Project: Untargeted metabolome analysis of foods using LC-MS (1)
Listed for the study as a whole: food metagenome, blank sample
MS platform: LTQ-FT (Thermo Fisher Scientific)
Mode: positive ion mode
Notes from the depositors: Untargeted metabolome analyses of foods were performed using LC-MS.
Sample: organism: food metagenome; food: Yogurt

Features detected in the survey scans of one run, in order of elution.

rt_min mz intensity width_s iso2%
38.80 733.409 9.9e6 18 10
38.80 520.953 1.1e6 18 -
38.95 890.484 5.2e6 18 13
38.95 445.746 1.2e6 18 -
38.95 928.441 4.0e5 23 22
39.02 757.166 2.8e6 19 -
39.02 810.410 2.6e6 19 -
39.02 757.416 2.5e6 19 -
39.02 756.916 1.6e6 19 -
39.02 691.823 1.4e6 19 -
39.02 637.652 1.0e6 19 -
39.02 738.630 7.8e5 19 -
39.02 1009.220 6.5e5 14 -
39.02 738.380 4.8e5 19 -
39.02 1009.887 3.8e5 14 -
39.10 413.678 8.3e5 19 -
39.19 632.314 4.1e5 20 -
39.27 910.452 4.0e5 24 -
39.43 697.376 5.9e6 18 -
39.43 465.253 3.1e6 18 -
39.43 489.248 3.3e5 18 -
39.57 735.878 5.6e6 18 -
39.57 735.629 3.6e6 18 -
39.57 980.505 8.1e5 18 -
39.65 746.384 1.2e6 19 9
39.65 975.713 6.9e5 14 -
39.65 975.461 6.4e5 14 -
39.65 848.673 5.6e5 19 -
39.65 848.924 4.9e5 19 -
39.73 874.442 1.8e6 19 14
39.73 437.725 8.3e5 19 -
39.81 812.910 5.6e5 14 -
39.81 812.409 3.4e5 14 -
39.89 790.420 1.3e6 19 12
39.89 812.659 5.7e5 14 -
39.89 630.670 5.6e5 23 -
40.04 605.351 6.9e6 18 7
40.04 665.661 3.5e5 18 -
40.12 570.796 6.5e5 18 -
40.19 643.011 3.8e5 18 -
40.35 877.451 1.1e7 18 13
40.35 439.230 1.9e6 18 -
40.35 1006.524 9.5e5 22 18
40.35 503.764 5.3e5 18 -
40.49 748.388 1.6e7 17 11
40.49 374.697 1.8e6 22 -
40.49 971.454 4.5e5 13 -
40.64 766.398 6.3e5 18 -
40.64 752.368 4.4e5 40 -
40.80 567.799 3.6e5 13 -
40.80 798.772 3.5e5 13 -
40.87 969.526 1.6e7 18 15
40.87 485.267 5.8e6 18 -
40.87 958.716 3.7e5 18 -
40.94 958.464 4.2e5 18 -
41.02 783.411 3.2e6 18 -
41.02 735.407 1.5e6 18 -
41.02 665.349 1.1e6 18 -
41.02 735.157 8.8e5 18 -
41.02 938.474 4.6e5 14 -
41.09 786.399 1.8e7 19 -
41.09 524.602 6.0e5 19 -
41.09 681.887 5.3e5 19 -
41.09 767.679 4.1e5 19 -
41.17 832.751 9.3e5 39 -
41.26 698.890 5.8e5 19 -
41.26 681.041 5.8e5 15 -
41.26 760.401 3.6e5 19 -
41.34 729.378 3.8e6 15 -
41.34 684.847 8.0e5 20 -
41.42 855.465 5.7e5 20 -
41.42 855.798 4.2e5 20 -
41.50 785.437 2.1e6 20 -
41.50 812.445 2.0e6 15 -
41.50 785.687 1.9e6 20 -
41.50 785.187 1.1e6 20 -
41.50 569.976 5.9e5 20 -
41.58 540.309 6.1e5 35 -
41.58 817.706 4.3e5 14 -
41.58 603.796 3.9e5 19 -
41.58 817.962 3.8e5 14 -
41.58 1079.613 3.8e5 35 19
41.83 983.007 5.1e6 20 -
41.83 982.758 4.6e6 20 -
41.83 983.508 2.5e6 20 -
41.83 982.510 2.1e6 20 -
41.83 438.737 6.6e5 20 -
41.83 553.788 4.7e5 25 -
42.01 612.357 1.2e6 21 -
42.01 610.323 7.3e5 21 -
42.01 545.801 7.1e5 15 -
42.09 964.174 8.4e6 15 -
42.09 625.339 4.2e6 20 -
42.09 755.431 3.1e6 20 10
42.09 723.382 8.7e5 15 -
42.09 937.506 6.5e5 20 -
42.09 378.219 6.2e5 20 -
42.09 723.132 5.1e5 15 -
42.17 971.545 1.2e6 15 -
42.17 486.275 9.5e5 15 -
